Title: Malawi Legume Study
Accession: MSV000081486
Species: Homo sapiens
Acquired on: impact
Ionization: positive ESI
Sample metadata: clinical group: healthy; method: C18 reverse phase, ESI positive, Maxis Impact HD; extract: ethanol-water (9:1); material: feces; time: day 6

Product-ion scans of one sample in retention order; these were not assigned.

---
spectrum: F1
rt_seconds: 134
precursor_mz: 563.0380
m_z: [266.0262, 271.0231, 273.0740, 288.0789, 293.0132, 294.0200, 295.0060, 297.1337, 337.2507, 416.1491, 449.1479, 493.1762, 501.5200, 541.0013]
ab: [50, 42, 61, 42, 999, 164, 132, 55, 48, 47, 48, 50, 45, 50]

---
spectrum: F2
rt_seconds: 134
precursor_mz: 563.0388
m_z: [159.0342, 161.0024, 162.1360, 177.0092, 179.0006, 196.0953, 204.0769, 268.0178, 271.0434, 293.0142, 294.0189, 295.0113, 311.0235, 389.1778, 413.1645, 422.1621, 437.1524, 440.2017, 458.5242, 482.2163, 560.2630, 561.2479]
ab: [90, 78, 92, 70, 109, 81, 134, 76, 70, 999, 174, 218, 199, 115, 81, 84, 106, 70, 87, 95, 78, 87]

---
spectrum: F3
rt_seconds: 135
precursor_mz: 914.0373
m_z: [292.9649, 293.0141, 294.0236, 295.0075, 300.0202, 311.0242, 317.9711, 322.8618, 363.0127, 407.2025, 441.7738, 474.1142, 513.6863, 535.8422, 606.5671, 622.0401, 644.0235, 644.3229, 645.0046, 697.8967, 809.4827, 819.6972]
ab: [94, 999, 100, 125, 85, 159, 94, 91, 88, 117, 88, 97, 85, 97, 83, 171, 94, 83, 94, 105, 94, 88]

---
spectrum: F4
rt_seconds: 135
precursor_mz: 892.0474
m_z: [156.0105, 271.0311, 272.0308, 311.9658, 455.9899, 475.9931, 540.0024, 558.0159, 622.0331, 623.0316]
ab: [173, 607, 86, 50, 48, 48, 71, 61, 999, 164]

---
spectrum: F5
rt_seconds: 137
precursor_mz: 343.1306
m_z: [143.0842, 163.0546, 163.0757, 175.1148, 178.0559, 192.0293, 201.0980, 208.1306, 213.0677, 229.9938, 234.9984, 238.9131, 262.9427, 265.0750, 269.0602, 272.9284, 279.1567, 294.9320, 309.1836, 313.2084, 325.1129, 343.1305]
ab: [42, 46, 104, 42, 52, 48, 42, 54, 73, 59, 71, 94, 54, 63, 92, 54, 52, 44, 69, 71, 44, 999]

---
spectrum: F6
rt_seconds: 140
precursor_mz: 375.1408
m_z: [137.0575, 149.0598, 153.0625, 180.0806, 203.0717, 209.1053, 215.1245, 226.0652, 238.0627, 258.0792, 282.0818, 285.1091, 294.0937, 297.1202, 305.0313, 309.1074, 322.0853, 340.1227, 345.1397, 357.2197, 365.2338, 373.1323]
ab: [999, 253, 113, 94, 104, 94, 85, 85, 192, 97, 140, 168, 149, 140, 104, 171, 88, 168, 186, 119, 97, 94]

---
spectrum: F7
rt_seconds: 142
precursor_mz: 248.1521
m_z: [84.0801, 112.1108, 113.0698, 119.0483, 129.1391, 131.0475, 155.1174, 179.0846, 182.0726, 203.2272, 210.0675, 212.1705, 225.0914, 226.0949, 227.1499, 229.2017, 239.1077, 240.1406, 248.1536]
ab: [84, 77, 44, 111, 102, 51, 326, 41, 65, 60, 52, 44, 999, 187, 78, 435, 72, 65, 798]

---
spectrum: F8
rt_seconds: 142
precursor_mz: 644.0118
m_z: [192.0511, 212.9115, 232.0119, 274.0883, 311.1198, 343.1323, 351.9441, 502.9817, 539.9867, 540.0250, 542.2214, 562.0056, 572.2966, 582.0179, 602.0212, 603.0546, 637.9675, 639.9684, 640.9958, 641.5085, 642.2641, 644.0110]
ab: [39, 40, 43, 42, 42, 42, 43, 39, 40, 35, 54, 61, 43, 125, 93, 55, 39, 38, 162, 46, 35, 999]

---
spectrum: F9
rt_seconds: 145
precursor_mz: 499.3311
m_z: [112.1037, 155.1184, 182.0750, 225.0927, 226.0945, 368.2016, 422.2120, 453.2523, 467.2787, 479.2628, 496.2997, 497.2987, 499.3253]
ab: [49, 55, 51, 71, 175, 48, 40, 46, 136, 68, 999, 290, 201]

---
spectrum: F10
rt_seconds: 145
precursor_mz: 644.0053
m_z: [134.0419, 181.0653, 204.9656, 207.0615, 231.1001, 281.1444, 345.0000, 352.0945, 368.0168, 369.0735, 392.0016, 408.1006, 499.5126, 515.2932, 518.0024, 602.0209, 603.0197, 618.0234, 622.0266, 640.9965, 641.5010, 644.0085]
ab: [35, 36, 64, 36, 43, 32, 36, 33, 35, 32, 32, 33, 34, 40, 36, 165, 39, 48, 56, 195, 61, 999]

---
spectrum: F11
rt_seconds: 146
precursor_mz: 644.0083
m_z: [115.0743, 188.0365, 193.0963, 254.9317, 265.0867, 285.0165, 315.1809, 331.0485, 436.9738, 440.0586, 479.9937, 503.0978, 523.1298, 526.8487, 602.0250, 623.0165, 640.9339, 641.0073, 641.2764, 641.5074, 642.0044, 644.0112]
ab: [18, 18, 19, 28, 19, 19, 21, 22, 22, 24, 19, 18, 21, 18, 62, 19, 18, 249, 18, 57, 48, 999]

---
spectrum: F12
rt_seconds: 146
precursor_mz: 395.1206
m_z: [85.0337, 127.1124, 148.9970, 163.0552, 175.1293, 205.0483, 236.0268, 247.9290, 248.0611, 271.0500, 272.0537, 294.0665, 294.9731, 297.0750, 302.1490, 308.9869, 333.1273, 338.8889, 343.6666, 346.4242, 350.9980, 395.1233]
ab: [109, 80, 99, 64, 77, 74, 70, 109, 70, 90, 125, 77, 86, 77, 70, 77, 83, 109, 86, 90, 64, 999]

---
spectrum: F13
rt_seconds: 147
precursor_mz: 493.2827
m_z: [98.0976, 111.0038, 112.1092, 155.1155, 179.0091, 198.1608, 225.0890, 229.2009, 237.0936, 237.9803, 251.0684, 253.0834, 265.0853, 324.0618, 350.1781, 450.2406, 452.2544, 464.2513, 465.2592, 466.2661, 478.2719, 493.2823]
ab: [87, 43, 48, 104, 46, 49, 142, 95, 89, 63, 59, 85, 190, 55, 53, 63, 55, 137, 79, 123, 55, 999]

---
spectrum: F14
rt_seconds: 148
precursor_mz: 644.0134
m_z: [153.1294, 239.8886, 258.9329, 401.1131, 413.9704, 447.9302, 487.0546, 499.0485, 499.8154, 501.0365, 517.9908, 521.9982, 582.0189, 601.7958, 602.0220, 603.0242, 619.9708, 636.7686, 640.0009, 640.9993, 641.5009, 644.0145]
ab: [39, 41, 35, 39, 34, 40, 33, 33, 44, 35, 44, 42, 34, 33, 153, 40, 40, 35, 34, 309, 97, 999]

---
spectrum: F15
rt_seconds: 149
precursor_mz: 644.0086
m_z: [137.0590, 152.0750, 191.9528, 221.0902, 291.9731, 349.0735, 355.8978, 376.0984, 425.2607, 448.9018, 471.0867, 544.4856, 578.6732, 602.0267, 603.0190, 614.4527, 640.8802, 641.0060, 641.4966, 641.5480, 642.0145, 644.0110]
ab: [23, 23, 41, 30, 24, 27, 34, 23, 33, 27, 31, 24, 31, 178, 51, 24, 29, 207, 43, 26, 72, 999]

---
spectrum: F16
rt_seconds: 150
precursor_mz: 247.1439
m_z: [81.0675, 84.0840, 93.0502, 112.1130, 114.0760, 118.9243, 119.0416, 120.0600, 129.1355, 135.0536, 146.0348, 155.1186, 161.0695, 167.0842, 177.0306, 191.0310, 210.1059, 225.0941, 229.1979, 237.0873, 239.1596, 247.1472]
ab: [165, 195, 170, 699, 165, 155, 200, 170, 160, 175, 325, 999, 170, 280, 155, 205, 175, 185, 205, 195, 240, 564]

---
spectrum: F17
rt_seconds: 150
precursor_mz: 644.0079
m_z: [131.0533, 180.0852, 187.0361, 204.0397, 257.0958, 287.1512, 297.9915, 310.9470, 321.0009, 333.1151, 435.9844, 455.9852, 490.9705, 543.1335, 556.4425, 597.9392, 602.0269, 603.0280, 630.1669, 641.0004, 641.5064, 644.0103]
ab: [43, 38, 44, 38, 42, 34, 34, 38, 36, 34, 33, 36, 34, 35, 35, 35, 100, 39, 42, 421, 93, 999]

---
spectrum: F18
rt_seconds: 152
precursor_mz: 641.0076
m_z: [127.0410, 161.0590, 254.9227, 262.0558, 270.0468, 298.0613, 308.0648, 402.1525, 433.0347, 455.1538, 455.7168, 522.0665, 540.0106, 548.6920, 562.8317, 582.0166, 602.0209, 603.0324, 617.9708, 622.0256, 639.2689, 641.0011]
ab: [132, 173, 141, 145, 159, 150, 141, 164, 168, 141, 150, 168, 227, 141, 177, 154, 772, 168, 186, 173, 168, 999]

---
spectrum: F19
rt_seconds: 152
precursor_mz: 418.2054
m_z: [123.0439, 124.0495, 165.0529, 236.1287, 237.1292, 253.1538, 254.1547, 302.6703, 338.6650, 416.1837, 418.2036]
ab: [694, 77, 311, 840, 152, 999, 76, 44, 43, 41, 448]

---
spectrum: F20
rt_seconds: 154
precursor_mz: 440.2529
m_z: [110.0728, 147.0454, 147.0778, 160.9969, 174.1565, 205.1328, 206.0974, 206.1208, 207.1192, 223.0220, 223.1423, 230.1201, 231.0983, 235.0452, 258.1382, 262.0034, 277.1917, 294.1633, 294.2209, 296.1158, 390.2143, 423.2164]
ab: [365, 718, 378, 378, 353, 999, 402, 901, 353, 438, 329, 536, 353, 329, 500, 512, 877, 341, 718, 378, 378, 755]

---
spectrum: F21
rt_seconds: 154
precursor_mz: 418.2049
m_z: [97.0266, 116.0699, 123.0433, 124.0467, 130.0283, 159.1207, 165.0542, 234.0435, 236.0992, 236.1309, 253.1266, 253.1554, 254.1597, 256.1051, 285.1498, 318.0083, 326.0969, 354.1387, 356.1680, 363.1979, 363.6743, 418.2088]
ab: [82, 98, 216, 95, 89, 76, 181, 79, 98, 999, 155, 409, 155, 95, 105, 82, 79, 76, 86, 108, 73, 523]

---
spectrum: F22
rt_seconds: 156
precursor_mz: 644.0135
m_z: [122.0224, 125.0270, 141.0565, 221.0212, 289.9401, 305.0436, 321.0472, 333.1226, 393.9690, 477.0006, 506.0695, 509.9159, 538.0114, 582.0241, 602.0222, 616.6476, 622.0321, 641.0010, 641.1495, 641.5022, 641.9955, 644.0128]
ab: [22, 22, 28, 27, 24, 24, 23, 23, 25, 23, 28, 23, 33, 25, 85, 24, 32, 251, 24, 94, 35, 999]

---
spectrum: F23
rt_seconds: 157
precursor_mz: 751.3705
m_z: [86.0928, 126.0521, 138.0530, 144.0663, 168.0649, 169.0653, 181.0964, 199.1027, 204.0850, 205.0857, 234.1056, 314.2018, 366.1337, 372.0013, 378.1099, 398.2426, 438.0710, 475.9983, 487.5931, 545.2485, 545.2932, 569.2726]
ab: [126, 171, 999, 139, 207, 152, 152, 123, 420, 168, 110, 113, 695, 107, 133, 107, 178, 116, 110, 107, 391, 126]

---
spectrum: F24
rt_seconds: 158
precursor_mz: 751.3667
m_z: [126.0562, 138.0551, 168.0646, 186.0763, 199.1060, 204.0866, 205.0936, 227.1732, 238.9311, 358.1830, 366.1398, 367.1387, 409.2013, 545.2925, 545.3333, 546.2993, 589.3101, 670.3516, 671.3553, 731.2774, 749.1782, 751.3607]
ab: [131, 405, 357, 187, 110, 420, 137, 59, 57, 61, 999, 149, 61, 248, 66, 84, 87, 60, 93, 68, 68, 95]

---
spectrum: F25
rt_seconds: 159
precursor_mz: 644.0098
m_z: [200.0757, 205.0566, 225.0689, 286.9383, 291.9432, 307.1205, 357.2188, 433.9962, 485.2055, 499.9908, 504.5886, 538.0082, 559.9081, 562.0132, 564.3290, 602.0237, 603.0393, 610.1140, 641.0063, 641.3656, 641.4832, 644.0137]
ab: [22, 21, 21, 20, 31, 27, 21, 24, 21, 20, 25, 27, 20, 35, 22, 116, 75, 28, 213, 22, 34, 999]

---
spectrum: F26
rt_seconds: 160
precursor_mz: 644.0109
m_z: [170.0895, 173.0046, 206.9676, 245.0302, 315.1808, 351.0934, 385.0119, 391.0754, 393.1192, 407.1335, 582.0170, 601.9691, 602.0186, 603.0349, 622.0144, 623.1775, 624.0437, 626.8177, 640.9282, 641.0047, 641.4972, 644.0131]
ab: [31, 28, 26, 25, 27, 29, 27, 39, 29, 39, 38, 25, 153, 37, 32, 25, 25, 26, 25, 173, 37, 999]

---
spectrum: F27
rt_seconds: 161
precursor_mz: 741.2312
m_z: [85.0293, 111.0463, 129.0572, 163.0603, 175.1451, 270.9390, 287.0544, 287.2568, 288.0540, 362.0231, 402.9977, 425.8768, 449.1108, 450.1075, 527.9719, 557.2526, 577.1440, 595.1757, 622.0279, 634.0135, 705.9822, 716.0146]
ab: [62, 50, 54, 54, 50, 75, 999, 78, 103, 82, 54, 49, 263, 129, 56, 62, 54, 108, 97, 49, 103, 54]

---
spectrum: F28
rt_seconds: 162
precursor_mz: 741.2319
m_z: [85.0270, 126.0558, 138.0563, 147.0411, 147.0702, 228.9136, 259.1929, 266.0892, 287.0547, 288.0579, 293.1254, 295.0901, 332.0916, 342.1205, 353.9713, 376.1348, 449.1083, 540.0259, 592.1835, 596.1929, 609.4697, 665.2905]
ab: [145, 117, 92, 89, 126, 82, 123, 117, 999, 120, 180, 82, 82, 114, 89, 114, 123, 92, 85, 126, 120, 92]

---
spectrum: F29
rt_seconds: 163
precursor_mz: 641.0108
m_z: [211.1408, 255.7248, 256.0135, 261.9873, 365.0203, 376.0705, 421.0046, 475.1874, 483.0115, 517.0582, 518.0082, 519.1874, 519.9986, 542.0165, 602.0163, 603.0361, 613.3452, 617.9649, 619.3362, 622.0138, 637.9728, 641.0162]
ab: [114, 148, 135, 157, 131, 123, 114, 110, 127, 110, 110, 135, 135, 216, 457, 119, 140, 165, 152, 152, 174, 999]

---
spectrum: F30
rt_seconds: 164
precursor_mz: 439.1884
m_z: [87.1028, 147.0435, 160.0054, 182.0829, 201.0555, 204.1020, 209.0763, 229.0527, 241.0352, 256.0612, 257.0623, 266.0847, 282.0924, 292.2038, 296.1181, 297.1089, 323.0940, 324.0981, 380.1136, 422.1487, 423.2297, 439.1860]
ab: [101, 320, 115, 104, 341, 365, 93, 96, 96, 99, 152, 130, 93, 357, 99, 205, 264, 104, 117, 226, 141, 999]

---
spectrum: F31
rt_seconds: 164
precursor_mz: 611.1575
m_z: [144.8163, 147.0657, 175.1162, 213.1191, 228.1626, 260.1043, 300.0761, 303.0108, 303.0500, 304.0532, 324.0652, 428.0885, 454.0242, 465.1332, 466.1011, 468.5529, 494.1872, 502.6554, 507.1575, 525.2610, 592.3267, 609.2964]
ab: [59, 44, 47, 56, 46, 73, 46, 79, 999, 134, 47, 59, 79, 115, 59, 57, 52, 54, 47, 57, 54, 63]

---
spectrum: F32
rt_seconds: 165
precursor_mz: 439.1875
m_z: [147.0414, 201.0537, 202.0682, 204.1099, 248.0566, 256.0626, 261.1049, 263.0722, 291.0686, 292.1910, 308.0653, 315.1321, 323.0915, 324.0924, 370.1310, 372.4059, 395.2381, 420.2257, 422.1599, 423.2309, 424.1733, 439.1902]
ab: [149, 296, 96, 165, 87, 143, 96, 118, 165, 137, 90, 106, 473, 345, 128, 93, 93, 100, 230, 115, 131, 999]

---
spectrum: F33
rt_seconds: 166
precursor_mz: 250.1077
m_z: [84.0791, 89.0356, 117.0902, 121.0290, 122.0314, 130.0855, 138.0097, 184.0512, 238.9052, 246.9206, 250.1070]
ab: [54, 61, 41, 999, 158, 561, 46, 92, 43, 40, 272]

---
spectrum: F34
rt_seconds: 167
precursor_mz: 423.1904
m_z: [87.0984, 88.0415, 120.0815, 130.0647, 152.9964, 160.0516, 169.0483, 180.9900, 226.0949, 243.1145, 251.1004, 259.1775, 290.1112, 294.0785, 318.0939, 330.0172, 345.1513, 357.0757, 361.9120, 366.0891, 412.1730, 423.1881]
ab: [85, 85, 125, 73, 85, 76, 70, 131, 85, 76, 70, 73, 94, 94, 79, 85, 82, 85, 82, 76, 79, 999]

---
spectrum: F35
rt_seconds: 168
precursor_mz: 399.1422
m_z: [76.0197, 99.1157, 113.9633, 133.9686, 148.0367, 149.0124, 195.0255, 202.0592, 215.1190, 218.1152, 220.0709, 227.1402, 254.1524, 272.0894, 285.0739, 329.1397, 356.9891, 366.9698, 367.0005, 369.1528, 377.0104, 399.1405]
ab: [67, 55, 50, 53, 77, 50, 65, 79, 77, 77, 89, 55, 60, 55, 57, 72, 84, 101, 144, 57, 81, 999]

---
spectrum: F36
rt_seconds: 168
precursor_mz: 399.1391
m_z: [100.0744, 133.9710, 139.0480, 140.9976, 147.1184, 170.9996, 185.9474, 227.9291, 247.0565, 256.8582, 272.0419, 295.9710, 309.8810, 313.2027, 317.1151, 353.8362, 355.0004, 356.0367, 356.9897, 376.1479, 377.0086, 399.1403]
ab: [47, 61, 49, 47, 49, 45, 54, 45, 50, 52, 50, 47, 62, 72, 47, 49, 57, 54, 66, 47, 49, 999]

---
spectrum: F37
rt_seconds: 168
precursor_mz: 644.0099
m_z: [86.0946, 151.0436, 175.0916, 225.1234, 249.9321, 259.1896, 311.9695, 316.0697, 339.2280, 376.9749, 401.7327, 449.1095, 471.0890, 491.8370, 568.1675, 602.0214, 641.0052, 641.3371, 641.5119, 642.2281, 642.3784, 644.0106]
ab: [51, 51, 53, 56, 69, 55, 58, 72, 88, 62, 51, 56, 60, 55, 51, 148, 353, 60, 116, 56, 83, 999]

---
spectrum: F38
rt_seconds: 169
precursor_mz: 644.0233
m_z: [184.0728, 248.9827, 261.0332, 298.0562, 307.0005, 343.1017, 456.2871, 458.2113, 481.9490, 516.5997, 532.1918, 538.0280, 563.1430, 577.9525, 582.0067, 602.0215, 603.0192, 641.0018, 641.2808, 641.4960, 642.3862, 642.5032]
ab: [167, 167, 177, 192, 177, 192, 157, 187, 162, 153, 172, 167, 157, 167, 222, 556, 182, 999, 207, 310, 217, 157]

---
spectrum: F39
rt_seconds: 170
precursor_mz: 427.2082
m_z: [89.1085, 137.0626, 142.9783, 149.0805, 173.1525, 220.9366, 230.1125, 236.1010, 250.1437, 251.1183, 253.1521, 256.1199, 293.0347, 303.0812, 303.1292, 304.1358, 304.1756, 349.6547, 354.9312, 366.9715, 414.6967, 427.2067]
ab: [175, 94, 97, 107, 107, 107, 114, 91, 140, 107, 97, 94, 104, 97, 749, 152, 94, 97, 94, 107, 123, 999]

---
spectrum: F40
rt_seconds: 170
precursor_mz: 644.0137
m_z: [77.0242, 160.9979, 244.9454, 270.9785, 276.1271, 285.0654, 291.2201, 336.1192, 373.8940, 396.1725, 437.8913, 521.9916, 582.0131, 597.9437, 601.8826, 602.0052, 603.0234, 627.0409, 637.9821, 641.0004, 641.5059, 644.0132]
ab: [34, 34, 30, 31, 30, 30, 30, 32, 29, 29, 31, 37, 45, 31, 32, 140, 43, 34, 32, 201, 119, 999]

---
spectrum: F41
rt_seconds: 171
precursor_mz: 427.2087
m_z: [105.0300, 123.0400, 131.0415, 139.0599, 146.0878, 159.0787, 164.9589, 202.1029, 224.0984, 236.1264, 244.1322, 245.0910, 258.1158, 267.1694, 286.1326, 303.1310, 304.1446, 305.0912, 305.1361, 329.0966, 425.1869, 427.2059]
ab: [58, 67, 54, 69, 60, 47, 49, 67, 54, 74, 81, 70, 72, 54, 72, 999, 124, 60, 139, 50, 63, 635]

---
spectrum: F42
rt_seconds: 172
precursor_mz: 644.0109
m_z: [104.9941, 186.0788, 256.0160, 256.1567, 293.1721, 309.0567, 319.1316, 332.0945, 393.9695, 413.9832, 483.1702, 552.1805, 573.9239, 581.9983, 602.0197, 602.3164, 603.0240, 641.0042, 641.4938, 641.5258, 641.9883, 644.0103]
ab: [29, 28, 29, 31, 32, 29, 29, 34, 29, 32, 38, 31, 34, 29, 81, 32, 43, 368, 54, 49, 79, 999]

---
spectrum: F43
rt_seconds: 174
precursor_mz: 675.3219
m_z: [85.0275, 129.0533, 137.0910, 147.0676, 165.0909, 257.1863, 285.1851, 295.1682, 303.2006, 309.1136, 313.1782, 316.2058, 331.1905, 332.1869, 349.2054, 350.1778, 350.2088, 367.2106, 368.2125, 459.2391, 511.2494, 529.2601]
ab: [370, 413, 258, 296, 294, 161, 398, 116, 222, 184, 250, 123, 999, 127, 762, 127, 218, 472, 182, 148, 222, 199]

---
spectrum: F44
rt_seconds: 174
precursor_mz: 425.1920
m_z: [139.0639, 149.0135, 172.0953, 181.1014, 194.8755, 215.1112, 219.1134, 226.0741, 255.7251, 268.1217, 284.1042, 288.1050, 303.1359, 304.1388, 309.1768, 332.1360, 338.1363, 339.1277, 365.8267, 398.6996, 423.2028, 425.1913]
ab: [178, 70, 134, 67, 80, 80, 70, 72, 103, 100, 82, 72, 999, 340, 70, 70, 70, 93, 82, 93, 118, 821]

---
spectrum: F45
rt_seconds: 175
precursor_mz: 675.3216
m_z: [83.0509, 85.0318, 165.0886, 204.0850, 251.1805, 257.1893, 273.0886, 285.1843, 303.1595, 313.1754, 331.1939, 332.1879, 349.1987, 350.1983, 367.2097, 447.7373, 529.2676, 566.1876, 638.2258, 651.0062, 658.3253, 673.3548]
ab: [158, 132, 243, 129, 100, 124, 111, 414, 121, 409, 999, 192, 474, 163, 269, 97, 264, 97, 103, 153, 105, 111]

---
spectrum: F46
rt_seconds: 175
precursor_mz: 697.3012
m_z: [163.0354, 182.9859, 209.0714, 248.1328, 311.0312, 389.0907, 408.4689, 439.9892, 457.1387, 467.0956, 480.0546, 498.0273, 537.2053, 546.5520, 583.1718, 585.2123, 613.0699, 622.0239, 641.4978, 663.2391, 677.4969, 697.3096]
ab: [64, 52, 53, 50, 61, 53, 53, 68, 52, 50, 50, 55, 77, 57, 53, 64, 50, 166, 57, 52, 50, 999]

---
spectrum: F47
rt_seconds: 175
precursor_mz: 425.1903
m_z: [139.0620, 154.0625, 185.0767, 186.0785, 187.1264, 230.1037, 254.0756, 257.1263, 258.1365, 276.9651, 287.1310, 288.0513, 302.9962, 303.0867, 303.1351, 304.1326, 358.1474, 366.2130, 384.1008, 391.1793, 419.9672, 423.1524]
ab: [102, 69, 56, 65, 82, 95, 58, 63, 61, 58, 58, 56, 93, 89, 999, 151, 74, 58, 61, 63, 84, 58]

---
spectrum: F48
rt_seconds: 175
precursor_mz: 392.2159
m_z: [154.0197, 162.0933, 166.0679, 180.1001, 192.1020, 193.1038, 208.0950, 209.0997, 221.1322, 234.1121, 238.1091, 250.1115, 267.1338, 268.9821, 303.1811, 333.1826, 347.2201, 349.0185, 360.0092, 369.0095, 390.2483, 392.2150]
ab: [143, 330, 108, 105, 245, 152, 999, 105, 102, 129, 459, 143, 532, 105, 105, 184, 114, 175, 321, 126, 190, 654]

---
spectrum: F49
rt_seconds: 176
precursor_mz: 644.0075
m_z: [185.9511, 241.1675, 246.9215, 251.9388, 326.1295, 331.0050, 337.1057, 389.0940, 455.9792, 473.0548, 491.9443, 542.0292, 546.7178, 559.0305, 602.0143, 603.0291, 641.0075, 641.1993, 641.5117, 642.0056, 642.2982, 644.0105]
ab: [46, 37, 46, 42, 41, 42, 59, 42, 66, 41, 42, 50, 41, 39, 129, 75, 334, 38, 51, 71, 38, 999]

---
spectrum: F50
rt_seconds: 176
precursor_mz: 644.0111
m_z: [149.0582, 161.0100, 164.0548, 284.0542, 292.9900, 366.0823, 412.1478, 474.5354, 500.5333, 501.1501, 527.2119, 529.1262, 541.0180, 562.0082, 602.0352, 622.0593, 640.9294, 641.0018, 641.4995, 641.7518, 641.8687, 644.0103]
ab: [26, 23, 26, 27, 26, 23, 22, 22, 24, 26, 23, 23, 36, 30, 112, 55, 23, 215, 24, 23, 23, 999]

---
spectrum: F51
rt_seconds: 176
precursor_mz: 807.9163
m_z: [115.0911, 138.0536, 168.0644, 170.0754, 186.0738, 199.1100, 204.0855, 298.1955, 337.6984, 366.1430, 411.7348, 472.0029, 520.3483, 541.0862, 622.0224, 623.0446, 644.0115, 653.4042, 658.3734, 731.2590, 747.3047, 754.1848]
ab: [114, 999, 435, 99, 120, 96, 299, 139, 96, 719, 120, 117, 92, 92, 114, 96, 133, 126, 102, 102, 99, 102]

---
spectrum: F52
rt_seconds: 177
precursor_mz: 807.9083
m_z: [138.0527, 168.0652, 186.0750, 204.0881, 205.0904, 238.8839, 248.0298, 329.1879, 334.0068, 366.1403, 382.1243, 408.4588, 442.2533, 470.9894, 505.9703, 622.0175, 644.0105, 645.0204, 658.3769, 705.6859, 784.2882, 789.4208]
ab: [315, 256, 195, 460, 224, 114, 101, 178, 101, 999, 101, 101, 107, 107, 126, 159, 276, 172, 214, 107, 107, 114]

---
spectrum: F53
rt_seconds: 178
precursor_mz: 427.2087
m_z: [139.0326, 139.0606, 140.0657, 180.1024, 199.1127, 224.1037, 229.1578, 244.0833, 244.1222, 258.1356, 261.1354, 301.1541, 302.1600, 303.0396, 303.1333, 304.1399, 305.1313, 425.1803, 427.2087]
ab: [43, 380, 106, 188, 60, 42, 54, 43, 65, 94, 41, 337, 61, 52, 999, 434, 56, 47, 791]

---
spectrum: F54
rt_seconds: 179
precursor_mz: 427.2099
m_z: [120.0815, 139.0625, 180.0884, 199.0881, 245.0914, 258.1323, 286.1273, 288.1110, 301.1578, 303.0972, 303.1339, 304.1402, 305.1418, 427.2082]
ab: [50, 510, 59, 41, 41, 64, 43, 43, 291, 103, 999, 501, 149, 810]

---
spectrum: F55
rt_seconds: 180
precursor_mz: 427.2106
m_z: [125.0577, 137.0287, 139.0606, 140.0581, 172.0957, 180.1050, 230.1120, 244.0829, 245.0956, 258.1396, 286.1344, 301.1557, 303.0710, 303.1332, 304.1374, 369.0672, 425.1822, 427.2083]
ab: [30, 38, 314, 35, 29, 47, 30, 35, 38, 60, 34, 288, 31, 713, 381, 31, 34, 999]

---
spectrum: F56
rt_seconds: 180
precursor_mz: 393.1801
m_z: [120.0791, 139.1088, 166.0080, 178.0167, 197.0859, 212.1103, 226.0956, 226.1231, 247.9273, 259.1078, 271.1208, 272.1243, 285.1371, 292.9962, 308.0483, 331.1400, 359.0166, 360.0076, 371.1398, 378.2426, 391.2201, 393.1838]
ab: [115, 125, 118, 99, 223, 191, 92, 361, 181, 108, 999, 595, 105, 125, 99, 92, 105, 131, 99, 108, 191, 483]

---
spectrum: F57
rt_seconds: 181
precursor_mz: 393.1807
m_z: [110.0682, 118.0644, 133.0857, 177.1211, 197.0884, 210.0928, 211.0989, 212.1061, 226.1205, 227.1270, 247.9334, 270.1149, 271.1211, 272.1246, 273.1338, 296.7897, 300.1328, 301.1158, 339.9895, 340.9585, 391.2118, 393.1806]
ab: [57, 52, 95, 53, 87, 110, 145, 230, 100, 60, 85, 158, 999, 282, 57, 50, 52, 50, 57, 52, 67, 625]

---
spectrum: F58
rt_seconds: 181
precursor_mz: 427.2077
m_z: [86.0945, 117.0386, 139.0601, 140.0639, 144.1635, 166.0862, 180.1027, 193.1258, 213.1193, 245.0901, 258.1129, 262.1339, 269.1068, 287.1111, 303.0719, 303.1255, 303.1691, 304.1376, 305.1334, 379.9946, 395.1611, 427.2126]
ab: [83, 108, 999, 117, 86, 135, 304, 138, 114, 92, 86, 92, 95, 138, 92, 430, 181, 695, 132, 117, 98, 852]

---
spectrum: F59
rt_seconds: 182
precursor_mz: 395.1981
m_z: [120.0812, 124.0731, 211.0977, 212.1087, 226.1219, 227.1323, 270.1071, 271.1202, 272.1238, 273.1293, 393.1788]
ab: [41, 78, 125, 216, 160, 51, 46, 999, 260, 85, 416]

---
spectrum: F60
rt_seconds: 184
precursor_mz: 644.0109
m_z: [144.0555, 208.9372, 249.0877, 282.1861, 296.1441, 309.0736, 319.0548, 362.6968, 419.8755, 420.8362, 451.0478, 456.3888, 508.8082, 525.1135, 543.1462, 592.1218, 602.0207, 622.0312, 640.9951, 641.3283, 641.4955, 644.0115]
ab: [41, 45, 38, 37, 35, 37, 35, 37, 68, 40, 43, 38, 38, 39, 37, 45, 167, 55, 173, 43, 74, 999]

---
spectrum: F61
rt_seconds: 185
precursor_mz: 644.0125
m_z: [138.0594, 181.0589, 188.0791, 188.9231, 203.9908, 255.1732, 286.0869, 302.0411, 335.2159, 336.9296, 351.0014, 468.5456, 533.7271, 534.0964, 582.0200, 602.0270, 603.6217, 640.9954, 641.3378, 641.5054, 642.0230, 644.0139]
ab: [36, 45, 33, 31, 35, 35, 41, 40, 30, 40, 30, 31, 34, 33, 35, 52, 33, 262, 50, 67, 35, 999]

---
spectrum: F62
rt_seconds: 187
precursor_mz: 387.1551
m_z: [95.8696, 116.0608, 121.0289, 121.0644, 139.0670, 157.0967, 163.0306, 172.9585, 179.1025, 190.0626, 206.0897, 215.1392, 236.0501, 265.1221, 267.1339, 270.1060, 281.0455, 296.0435, 328.0850, 338.1101, 358.3633, 387.1553]
ab: [131, 121, 86, 999, 96, 96, 110, 148, 100, 110, 90, 93, 93, 207, 96, 90, 96, 127, 114, 107, 107, 165]

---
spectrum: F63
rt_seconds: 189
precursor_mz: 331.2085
m_z: [105.0313, 137.0627, 147.0784, 149.0337, 149.0587, 150.0423, 151.0392, 165.0568, 178.1301, 179.9802, 185.1128, 191.0938, 193.1278, 199.1517, 213.0404, 272.1993, 281.0306, 283.0989, 307.6977, 314.2547, 329.1926, 331.2105]
ab: [81, 24, 44, 26, 339, 27, 35, 24, 27, 28, 32, 37, 37, 24, 26, 26, 43, 36, 37, 29, 85, 999]
